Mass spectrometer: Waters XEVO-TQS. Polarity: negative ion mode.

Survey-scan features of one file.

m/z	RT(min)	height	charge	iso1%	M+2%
88.854	0.31	1.6e6	-	-	-
201.086	0.35	1.0e6	-	-	-
125.732	0.48	1.4e6	-	-	-
241.098	0.53	1.5e6	-	-	-
59.979	0.53	9.8e5	-	-	-
252.877	0.57	1.5e6	-	-	-
156.719	0.57	1.4e6	-	-	-
479.619	0.57	1.4e6	-	-	-
168.563	0.66	1.5e6	-	-	-
136.616	0.66	1.2e6	-	-	-
123.939	0.70	1.6e6	-	-	-
134.695	0.70	1.6e6	-	-	-
116.512	0.75	1.5e6	-	-	-
114.400	0.75	1.4e6	-	-	-
268.690	0.79	1.6e6	-	-	-
127.973	0.79	1.1e6	-	-	-
136.552	0.92	1.2e6	-	-	-
632.156	0.92	1.1e6	-	-	-
117.281	0.97	1.1e6	-	-	-
422.136	0.97	1.0e6	-	-	-
118.945	1.01	1.3e6	-	-	-
119.073	1.01	1.2e6	-	-	-
135.143	1.10	1.3e6	-	-	-
248.972	1.10	9.8e5	-	-	-
146.539	1.14	1.6e6	-	-	-
119.009	1.14	1.5e6	-	-	-
299.034	1.14	8.7e5	-	-	-
123.811	1.19	1.6e6	-	-	-
62.347	1.19	1.5e6	-	-	-
59.979	1.19	1.1e6	-	-	-
158.575	1.23	1.1e6	-	-	-
127.909	1.27	1.3e6	-	-	-
134.887	1.27	1.2e6	-	-	-
175.093	1.27	1.2e6	-	-	-
135.783	1.27	1.2e6	-	-	-
254.542	1.27	1.2e6	-	-	-
158.511	1.27	1.1e6	-	-	-
164.465	1.32	1.4e6	-	-	-
156.847	1.36	1.5e6	-	-	-
168.499	1.36	1.5e6	-	-	-
249.228	1.36	1.5e6	-	-	-
135.911	1.36	1.4e6	-	-	-
233.160	1.36	1.2e6	-	-	-
477.635	1.36	1.2e6	-	-	-
367.083	1.36	1.1e6	-	-	-
180.471	1.41	1.6e6	-	-	-
264.657	1.41	1.5e6	-	-	-
121.314	1.41	1.5e6	-	-	-
274.580	1.41	1.5e6	-	-	-
170.612	1.41	1.5e6	-	-	-
451.646	1.41	1.4e6	-	-	-
232.647	1.41	1.4e6	-	-	-
310.813	1.41	1.1e6	-	-	-
170.548	1.54	1.3e6	-	-	-
267.025	1.54	1.3e6	-	-	-
241.226	1.54	1.2e6	-	-	-
125.860	1.58	1.6e6	-	-	-
269.138	1.58	1.4e6	-	-	-
216.386	1.63	1.5e6	-	-	-
422.008	1.63	9.8e5	-	-	-
269.266	1.67	1.5e6	-	-	-
269.202	1.67	1.4e6	-	-	-
479.555	1.67	1.2e6	-	-	-
89.302	1.71	1.0e6	-	-	-
88.534	1.76	1.4e6	-	-	-
280.853	1.76	1.1e6	-	-	-
158.639	1.80	1.5e6	-	-	-
268.818	1.80	1.5e6	-	-	-
499.143	1.80	1.5e6	-	-	-
292.953	1.80	1.3e6	-	-	-
173.236	1.80	1.3e6	-	-	-
128.165	1.80	1.3e6	-	-	-
151.533	1.80	1.1e6	-	-	-
324.961	1.80	1.0e6	-	-	-
232.967	1.85	1.4e6	-	-	-
118.881	1.85	1.4e6	-	-	-
160.880	1.85	1.1e6	-	-	-
59.402	1.89	1.5e6	-	-	-
283.926	1.89	1.4e6	-	-	-
185.208	1.89	1.3e6	-	-	-
311.133	1.93	1.6e6	-	-	-
123.683	1.93	1.5e6	-	-	-
267.218	1.93	1.4e6	-	-	-
168.435	1.93	1.3e6	-	-	-
123.939	1.93	1.1e6	-	-	-
137.256	1.98	1.5e6	-	-	-
125.860	1.98	1.5e6	-	-	-
114.528	1.98	1.3e6	-	-	-
269.138	2.02	1.5e6	-	-	-
117.153	2.02	1.5e6	-	-	-
156.719	2.02	1.4e6	-	-	-
283.862	2.02	1.3e6	-	-	-
265.105	2.06	1.4e6	-	-	-
479.427	2.06	1.3e6	-	-	-
124.067	2.11	1.4e6	-	-	-
422.136	2.11	1.2e6	-	-	-
137.832	2.15	1.6e6	-	-	-
135.655	2.15	1.2e6	-	-	-
120.738	2.15	1.1e6	-	-	-
136.232	2.15	1.1e6	-	-	-
